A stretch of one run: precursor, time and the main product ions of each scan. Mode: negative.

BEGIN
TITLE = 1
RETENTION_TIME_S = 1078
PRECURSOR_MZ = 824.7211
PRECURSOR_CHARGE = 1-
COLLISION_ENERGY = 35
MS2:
612.793 | 999
188.938 | 316
400.869 | 258
356.081 | 175
179.217 | 171
276.028 | 169
121.081 | 155
123.078 | 146
END

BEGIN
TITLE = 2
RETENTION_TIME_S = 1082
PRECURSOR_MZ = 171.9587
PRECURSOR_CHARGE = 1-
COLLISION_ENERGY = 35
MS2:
65.994 | 999
154.946 | 524
111.080 | 177
154.958 | 149
128.917 | 117
END

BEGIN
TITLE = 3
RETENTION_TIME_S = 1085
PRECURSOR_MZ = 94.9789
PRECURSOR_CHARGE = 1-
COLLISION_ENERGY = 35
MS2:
76.968 | 999
94.979 | 818
END

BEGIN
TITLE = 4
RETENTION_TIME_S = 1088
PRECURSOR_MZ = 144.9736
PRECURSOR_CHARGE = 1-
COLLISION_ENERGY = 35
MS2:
56.994 | 999
100.984 | 201
60.992 | 142
99.041 | 23
END

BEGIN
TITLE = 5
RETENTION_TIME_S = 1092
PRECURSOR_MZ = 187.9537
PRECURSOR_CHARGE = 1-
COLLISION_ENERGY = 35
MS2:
56.994 | 999
59.984 | 99
114.963 | 92
115.967 | 92
60.987 | 80
99.041 | 57
162.959 | 39
163.962 | 25
END

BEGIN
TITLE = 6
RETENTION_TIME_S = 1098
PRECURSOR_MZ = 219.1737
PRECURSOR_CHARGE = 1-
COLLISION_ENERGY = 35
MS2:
219.174 | 999
219.255 | 10
219.080 | 8
219.139 | 6
219.132 | 5
END

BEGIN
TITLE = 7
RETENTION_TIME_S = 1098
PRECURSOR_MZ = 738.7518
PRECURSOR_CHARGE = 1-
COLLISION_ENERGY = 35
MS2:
400.865 | 999
188.939 | 968
269.847 | 907
567.477 | 844
566.121 | 816
393.064 | 794
END

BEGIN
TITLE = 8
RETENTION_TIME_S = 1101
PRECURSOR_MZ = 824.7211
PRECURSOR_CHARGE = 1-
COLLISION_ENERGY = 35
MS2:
612.793 | 999
506.826 | 312
718.761 | 295
400.863 | 252
188.939 | 79
476.027 | 69
294.904 | 67
303.059 | 60
68.090 | 57
778.128 | 56
106.111 | 55
234.883 | 55
132.955 | 54
176.786 | 50
62.082 | 38
END

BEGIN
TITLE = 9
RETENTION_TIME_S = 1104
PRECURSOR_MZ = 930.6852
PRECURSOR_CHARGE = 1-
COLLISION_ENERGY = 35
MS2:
718.757 | 999
612.792 | 571
824.713 | 301
400.868 | 158
544.608 | 126
529.717 | 118
80.978 | 117
END

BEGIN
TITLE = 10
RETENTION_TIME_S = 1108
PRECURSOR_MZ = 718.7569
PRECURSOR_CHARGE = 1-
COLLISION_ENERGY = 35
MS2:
506.829 | 999
400.865 | 857
188.938 | 534
612.793 | 243
206.949 | 190
294.901 | 169
484.561 | 147
572.237 | 143
544.831 | 133
123.131 | 125
511.758 | 123
330.370 | 113
END

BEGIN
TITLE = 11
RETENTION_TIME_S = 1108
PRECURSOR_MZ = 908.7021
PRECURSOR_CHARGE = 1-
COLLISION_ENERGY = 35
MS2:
859.413 | 999
340.209 | 993
155.026 | 945
221.241 | 879
272.970 | 860
END

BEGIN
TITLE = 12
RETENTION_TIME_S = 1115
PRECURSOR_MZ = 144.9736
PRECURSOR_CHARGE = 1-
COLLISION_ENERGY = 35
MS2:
56.994 | 999
100.984 | 180
60.992 | 135
END

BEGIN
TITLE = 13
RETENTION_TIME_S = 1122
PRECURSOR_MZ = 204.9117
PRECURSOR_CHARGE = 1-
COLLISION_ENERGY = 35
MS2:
204.912 | 999
56.994 | 759
114.963 | 199
59.984 | 132
72.968 | 80
130.937 | 24
178.932 | 17
END

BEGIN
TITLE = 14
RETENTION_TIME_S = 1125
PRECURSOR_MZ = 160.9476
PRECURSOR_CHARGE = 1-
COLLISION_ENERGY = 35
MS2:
60.992 | 999
72.968 | 676
116.958 | 144
END

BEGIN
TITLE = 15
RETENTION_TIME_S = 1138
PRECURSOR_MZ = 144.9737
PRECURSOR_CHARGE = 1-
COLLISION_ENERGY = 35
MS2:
56.994 | 999
100.984 | 207
60.992 | 137
99.041 | 39
END

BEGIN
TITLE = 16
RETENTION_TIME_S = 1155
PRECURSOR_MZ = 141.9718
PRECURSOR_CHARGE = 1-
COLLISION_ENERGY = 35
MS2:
97.982 | 999
75.993 | 570
60.991 | 440
76.990 | 361
133.167 | 345
70.884 | 339
END

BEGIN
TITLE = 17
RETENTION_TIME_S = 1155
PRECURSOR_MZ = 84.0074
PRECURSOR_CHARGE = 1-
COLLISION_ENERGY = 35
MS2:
81.940 | 999
61.035 | 718
END

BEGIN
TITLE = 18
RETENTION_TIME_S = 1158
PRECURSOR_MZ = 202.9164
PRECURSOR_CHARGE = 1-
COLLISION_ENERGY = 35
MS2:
56.994 | 999
114.963 | 257
59.984 | 207
72.968 | 120
99.041 | 39
130.937 | 35
82.973 | 21
END

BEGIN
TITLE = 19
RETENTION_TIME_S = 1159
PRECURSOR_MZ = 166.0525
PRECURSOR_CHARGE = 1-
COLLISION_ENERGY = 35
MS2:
166.053 | 999
79.956 | 340
122.966 | 250
68.994 | 200
140.976 | 124
60.991 | 75
80.963 | 32
56.994 | 22
122.032 | 7
END

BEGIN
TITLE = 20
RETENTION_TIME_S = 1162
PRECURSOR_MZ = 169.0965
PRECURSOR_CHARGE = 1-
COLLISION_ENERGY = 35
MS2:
169.097 | 999
125.095 | 235
142.122 | 108
71.012 | 79
108.121 | 67
65.894 | 66
END

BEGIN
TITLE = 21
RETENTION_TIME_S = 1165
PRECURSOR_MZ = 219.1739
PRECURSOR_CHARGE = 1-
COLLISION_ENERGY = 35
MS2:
219.174 | 999
60.992 | 25
END

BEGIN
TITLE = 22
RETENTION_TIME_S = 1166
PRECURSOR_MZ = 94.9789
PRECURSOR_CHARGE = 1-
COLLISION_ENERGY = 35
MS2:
76.968 | 999
94.979 | 818
END

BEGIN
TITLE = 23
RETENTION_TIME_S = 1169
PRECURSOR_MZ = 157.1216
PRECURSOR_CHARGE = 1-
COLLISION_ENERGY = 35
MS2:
157.122 | 999
74.992 | 597
90.970 | 195
75.993 | 107
113.059 | 91
56.994 | 66
60.991 | 62
138.940 | 40
113.095 | 32
59.984 | 25
END

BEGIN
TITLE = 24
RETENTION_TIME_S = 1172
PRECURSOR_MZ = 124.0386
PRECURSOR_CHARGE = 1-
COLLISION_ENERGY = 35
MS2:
98.214 | 999
58.905 | 842
98.449 | 841
106.440 | 816
65.617 | 807
70.456 | 786
51.995 | 708
62.588 | 686
END

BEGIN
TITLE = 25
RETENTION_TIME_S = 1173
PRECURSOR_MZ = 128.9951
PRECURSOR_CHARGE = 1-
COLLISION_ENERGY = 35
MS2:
128.995 | 999
58.992 | 838
68.994 | 722
85.028 | 156
83.049 | 54
73.028 | 47
67.055 | 42
71.012 | 38
77.082 | 37
50.064 | 32
END

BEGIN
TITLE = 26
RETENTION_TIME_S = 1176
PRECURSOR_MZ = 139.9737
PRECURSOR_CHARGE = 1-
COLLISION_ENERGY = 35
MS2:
95.984 | 999
60.992 | 526
74.992 | 224
72.968 | 171
78.957 | 105
56.994 | 85
END

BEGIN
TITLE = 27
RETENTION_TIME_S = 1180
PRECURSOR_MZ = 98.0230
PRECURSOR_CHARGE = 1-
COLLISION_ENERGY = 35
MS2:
98.023 | 999
60.992 | 44
70.028 | 38
94.076 | 25
END

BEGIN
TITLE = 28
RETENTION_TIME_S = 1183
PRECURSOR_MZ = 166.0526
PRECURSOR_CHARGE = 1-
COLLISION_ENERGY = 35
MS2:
166.053 | 999
79.956 | 387
68.994 | 180
80.963 | 31
122.966 | 13
END

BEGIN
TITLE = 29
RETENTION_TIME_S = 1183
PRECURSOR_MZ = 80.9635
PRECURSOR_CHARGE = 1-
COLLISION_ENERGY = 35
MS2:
80.964 | 999
75.021 | 26
69.052 | 20
END

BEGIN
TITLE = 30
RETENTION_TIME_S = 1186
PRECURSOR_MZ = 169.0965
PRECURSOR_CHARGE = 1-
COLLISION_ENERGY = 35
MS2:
169.097 | 999
125.096 | 152
71.012 | 65
68.013 | 51
112.097 | 50
END

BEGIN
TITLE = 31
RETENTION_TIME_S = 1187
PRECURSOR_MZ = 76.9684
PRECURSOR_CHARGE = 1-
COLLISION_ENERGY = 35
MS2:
76.968 | 999
59.984 | 46
60.885 | 20
61.695 | 19
END

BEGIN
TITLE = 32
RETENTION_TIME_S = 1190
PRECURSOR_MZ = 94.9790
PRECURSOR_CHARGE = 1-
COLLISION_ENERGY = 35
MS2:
76.968 | 999
94.979 | 788
END

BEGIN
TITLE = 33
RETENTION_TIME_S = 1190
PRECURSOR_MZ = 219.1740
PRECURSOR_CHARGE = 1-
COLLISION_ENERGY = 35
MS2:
219.174 | 999
219.256 | 11
219.080 | 7
219.131 | 6
219.101 | 6
219.138 | 5
END

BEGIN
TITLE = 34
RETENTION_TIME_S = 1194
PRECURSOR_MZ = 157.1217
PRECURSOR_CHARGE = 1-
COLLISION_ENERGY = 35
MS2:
157.122 | 999
74.992 | 703
90.970 | 320
113.059 | 131
75.993 | 120
60.991 | 60
78.957 | 33
53.900 | 27
END

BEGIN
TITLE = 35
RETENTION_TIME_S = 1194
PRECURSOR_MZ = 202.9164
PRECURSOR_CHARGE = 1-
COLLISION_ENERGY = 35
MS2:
56.994 | 999
114.963 | 256
59.984 | 213
72.968 | 120
120.971 | 79
99.041 | 39
82.974 | 35
57.973 | 25
END

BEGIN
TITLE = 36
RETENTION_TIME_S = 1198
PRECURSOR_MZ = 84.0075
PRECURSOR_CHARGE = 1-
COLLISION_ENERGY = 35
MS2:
56.079 | 999
81.133 | 871
59.194 | 863
80.633 | 856
80.905 | 812
52.529 | 780
END

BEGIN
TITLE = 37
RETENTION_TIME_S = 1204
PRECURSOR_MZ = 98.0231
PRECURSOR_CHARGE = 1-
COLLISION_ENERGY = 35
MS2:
98.023 | 999
91.243 | 37
68.994 | 27
78.150 | 26
50.663 | 23
END

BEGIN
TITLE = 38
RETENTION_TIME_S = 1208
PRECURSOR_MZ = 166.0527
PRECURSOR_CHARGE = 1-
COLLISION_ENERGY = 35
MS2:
166.053 | 999
79.956 | 340
68.994 | 125
122.966 | 56
80.964 | 28
140.976 | 25
60.992 | 16
END

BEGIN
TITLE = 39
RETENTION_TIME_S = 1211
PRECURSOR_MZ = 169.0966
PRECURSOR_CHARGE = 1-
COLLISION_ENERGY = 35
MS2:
169.096 | 999
125.095 | 218
71.012 | 62
69.019 | 46
END

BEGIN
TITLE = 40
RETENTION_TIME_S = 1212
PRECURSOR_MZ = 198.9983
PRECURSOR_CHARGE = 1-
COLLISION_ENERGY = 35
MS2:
128.995 | 999
68.994 | 288
58.992 | 233
60.992 | 160
146.986 | 142
154.959 | 101
78.957 | 56
176.940 | 24
END

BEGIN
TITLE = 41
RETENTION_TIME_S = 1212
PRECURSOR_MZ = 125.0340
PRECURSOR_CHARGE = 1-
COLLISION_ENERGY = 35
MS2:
125.034 | 999
116.028 | 355
112.505 | 322
56.323 | 320
101.747 | 319
83.871 | 317
79.122 | 313
71.175 | 303
91.512 | 300
57.441 | 293
55.378 | 273
56.651 | 262
END

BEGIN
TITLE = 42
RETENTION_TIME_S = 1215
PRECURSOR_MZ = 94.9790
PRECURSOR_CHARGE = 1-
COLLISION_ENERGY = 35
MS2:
76.968 | 999
94.979 | 806
58.970 | 30
END

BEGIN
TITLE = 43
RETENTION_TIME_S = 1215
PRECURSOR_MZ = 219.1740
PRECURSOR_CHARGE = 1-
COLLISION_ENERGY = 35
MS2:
219.174 | 999
78.957 | 7
94.991 | 6
END

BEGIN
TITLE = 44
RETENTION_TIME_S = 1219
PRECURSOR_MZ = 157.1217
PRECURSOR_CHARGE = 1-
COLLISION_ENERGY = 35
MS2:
90.970 | 999
157.122 | 593
74.992 | 296
75.993 | 55
113.059 | 48
78.957 | 41
133.017 | 30
90.947 | 22
113.019 | 21
END

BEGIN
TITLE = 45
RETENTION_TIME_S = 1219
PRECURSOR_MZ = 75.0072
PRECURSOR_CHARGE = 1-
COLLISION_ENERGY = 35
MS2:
75.007 | 999
72.992 | 47
73.028 | 40
63.398 | 20
59.130 | 19
63.457 | 18
END

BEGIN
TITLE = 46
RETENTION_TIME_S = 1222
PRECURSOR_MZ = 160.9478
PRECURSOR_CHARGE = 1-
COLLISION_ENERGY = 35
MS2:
60.992 | 999
120.971 | 801
72.968 | 591
116.958 | 160
94.992 | 95
76.990 | 57
85.028 | 56
109.129 | 55
71.012 | 47
57.951 | 36
END

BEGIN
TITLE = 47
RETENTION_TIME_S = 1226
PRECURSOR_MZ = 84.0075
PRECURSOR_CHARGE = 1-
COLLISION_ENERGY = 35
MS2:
60.178 | 999
74.695 | 891
58.925 | 793
END

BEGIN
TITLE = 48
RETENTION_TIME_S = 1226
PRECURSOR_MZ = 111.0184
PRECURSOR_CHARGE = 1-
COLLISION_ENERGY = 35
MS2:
111.019 | 999
87.944 | 304
53.026 | 228
END

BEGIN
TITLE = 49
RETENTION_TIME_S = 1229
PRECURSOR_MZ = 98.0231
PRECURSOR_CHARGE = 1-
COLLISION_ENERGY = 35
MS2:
98.023 | 999
60.992 | 37
75.928 | 28
53.994 | 25
END

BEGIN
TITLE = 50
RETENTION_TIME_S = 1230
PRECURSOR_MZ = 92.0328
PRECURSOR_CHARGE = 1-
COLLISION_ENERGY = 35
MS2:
92.033 | 999
75.989 | 270
65.013 | 261
74.989 | 222
73.010 | 173
END

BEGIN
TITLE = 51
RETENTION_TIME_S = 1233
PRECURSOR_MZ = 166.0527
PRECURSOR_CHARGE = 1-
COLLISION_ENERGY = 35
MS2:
166.053 | 999
79.956 | 343
68.994 | 112
122.966 | 54
80.963 | 30
140.976 | 27
60.992 | 19
END

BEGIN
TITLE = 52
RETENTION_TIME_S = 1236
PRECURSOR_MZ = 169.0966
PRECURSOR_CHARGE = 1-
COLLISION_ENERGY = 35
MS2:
169.097 | 999
125.095 | 115
94.992 | 92
71.012 | 63
56.924 | 53
END

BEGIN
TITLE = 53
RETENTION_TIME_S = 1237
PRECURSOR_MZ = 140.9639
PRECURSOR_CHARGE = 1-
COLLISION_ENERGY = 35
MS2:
74.992 | 999
75.993 | 81
140.964 | 40
56.994 | 39
122.965 | 26
END

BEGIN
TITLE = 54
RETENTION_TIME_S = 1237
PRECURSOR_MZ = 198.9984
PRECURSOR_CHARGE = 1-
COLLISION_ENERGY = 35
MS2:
128.995 | 999
68.994 | 247
58.992 | 211
146.986 | 165
154.958 | 130
78.957 | 85
132.983 | 42
176.940 | 37
172.976 | 28
130.990 | 23
END

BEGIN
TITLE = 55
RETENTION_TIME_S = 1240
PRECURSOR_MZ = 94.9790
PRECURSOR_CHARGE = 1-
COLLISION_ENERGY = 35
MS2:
76.968 | 999
94.979 | 815
58.970 | 27
END

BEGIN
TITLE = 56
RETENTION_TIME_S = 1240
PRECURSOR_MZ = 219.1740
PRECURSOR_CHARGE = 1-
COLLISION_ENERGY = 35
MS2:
219.174 | 999
78.957 | 8
94.991 | 6
END

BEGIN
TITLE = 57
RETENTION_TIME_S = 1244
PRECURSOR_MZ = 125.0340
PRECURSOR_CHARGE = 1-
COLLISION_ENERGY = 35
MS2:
125.034 | 999
97.028 | 899
62.784 | 856
88.575 | 845
100.203 | 762
84.231 | 761
63.355 | 750
96.451 | 730
59.837 | 712
63.634 | 674
51.914 | 665
END

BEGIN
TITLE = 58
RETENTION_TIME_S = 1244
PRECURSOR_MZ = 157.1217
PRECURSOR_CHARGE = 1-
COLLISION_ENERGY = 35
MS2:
90.970 | 999
157.122 | 559
74.992 | 154
113.059 | 44
78.957 | 42
90.992 | 28
113.096 | 25
END

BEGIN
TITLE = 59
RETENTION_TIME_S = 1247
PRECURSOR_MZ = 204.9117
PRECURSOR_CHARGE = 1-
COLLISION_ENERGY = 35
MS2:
56.994 | 999
204.912 | 893
120.971 | 277
114.963 | 142
59.984 | 111
72.968 | 82
125.132 | 57
133.160 | 52
END

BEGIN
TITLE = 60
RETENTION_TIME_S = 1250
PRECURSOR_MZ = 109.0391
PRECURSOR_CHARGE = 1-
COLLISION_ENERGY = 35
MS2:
91.242 | 999
87.006 | 879
74.953 | 753
69.106 | 746
END

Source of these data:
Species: Mus musculus
Instrument: Thermo Q Exactive Orbitrap
Study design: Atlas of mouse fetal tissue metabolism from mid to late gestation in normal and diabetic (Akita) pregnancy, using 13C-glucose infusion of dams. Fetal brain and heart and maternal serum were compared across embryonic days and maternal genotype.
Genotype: wild type dam
Time: embryonic day 10
Material: fetal brain
Treatment: 13C-glucose infusion of dam for 3 hours
Health: normal pregnancy (euglycemic)
Project: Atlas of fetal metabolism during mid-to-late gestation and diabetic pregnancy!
